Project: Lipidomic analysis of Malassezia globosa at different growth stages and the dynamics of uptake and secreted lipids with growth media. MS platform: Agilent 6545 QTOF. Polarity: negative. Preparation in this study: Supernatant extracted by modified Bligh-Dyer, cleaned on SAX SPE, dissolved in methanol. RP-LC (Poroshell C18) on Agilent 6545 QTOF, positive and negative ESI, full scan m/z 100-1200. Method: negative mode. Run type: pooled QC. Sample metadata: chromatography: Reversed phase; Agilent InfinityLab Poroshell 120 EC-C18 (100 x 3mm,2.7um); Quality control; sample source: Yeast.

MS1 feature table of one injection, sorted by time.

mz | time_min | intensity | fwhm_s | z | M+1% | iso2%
447.334 | 4.39 | 1.1e3 | 3 | - | - | -
116.026 | 4.39 | 1.5e3 | 2 | - | - | -
218.031 | 4.41 | 1.2e3 | 6 | - | - | -
262.037 | 4.42 | 1.1e3 | 2 | - | - | -
172.830 | 4.45 | 2.9e3 | 31 | - | - | -
220.027 | 4.45 | 1.2e3 | 6 | - | - | -
339.275 | 4.46 | 1.9e3 | 4 | - | - | -
248.025 | 4.48 | 1.2e3 | 10 | - | - | -
255.234 | 4.48 | 1.1e3 | 9 | - | - | -
569.302 | 4.51 | 1.1e3 | 3 | - | - | -
232.013 | 4.53 | 1.1e3 | 11 | - | - | -
221.800 | 4.54 | 1.1e3 | 7 | - | - | -
233.009 | 4.61 | 1.3e3 | 7 | - | - | -
155.874 | 4.62 | 1.4e3 | 3 | - | - | -
220.027 | 4.67 | 1.7e3 | 3 | - | - | -
411.256 | 4.68 | 1.2e3 | 3 | - | - | -
201.023 | 4.70 | 1.5e3 | 5 | - | - | -
221.026 | 4.72 | 1.2e3 | 3 | - | - | -
174.008 | 4.73 | 1.4e3 | 4 | - | - | -
105.017 | 4.76 | 1.3e3 | 3 | - | - | -
249.021 | 4.77 | 1.3e3 | 6 | - | - | -
327.275 | 4.77 | 1.1e3 | 5 | - | - | -
109.041 | 4.79 | 1.6e3 | 3 | - | - | -
225.796 | 4.82 | 1.1e3 | 7 | - | - | -
219.027 | 4.83 | 1.1e3 | 3 | - | - | -
352.287 | 4.85 | 1.4e3 | 3 | - | - | -
109.041 | 4.92 | 1.4e3 | 5 | - | - | -
146.966 | 4.94 | 1.1e3 | 6 | - | - | -
839.589 | 4.95 | 1.3e3 | 5 | 1 | 34 | -
838.585 | 4.97 | 2.5e3 | 3 | - | - | -
157.015 | 4.97 | 1.7e3 | 6 | - | - | -
352.287 | 4.98 | 2.7e3 | 4 | 1 | 34 | -
969.007 | 5.00 | 1.0e3 | 6 | - | - | -
414.302 | 5.01 | 1.5e3 | 4 | 1 | 29 | -
130.000 | 5.02 | 1.8e3 | 1 | - | - | -
114.936 | 5.02 | 1.1e3 | 2 | - | - | -
107.025 | 5.04 | 1.6e3 | 5 | - | - | -
119.025 | 5.06 | 1.2e3 | 7 | - | - | -
239.060 | 5.08 | 1.7e3 | 4 | - | - | -
223.029 | 5.09 | 1.6e3 | 4 | - | - | -
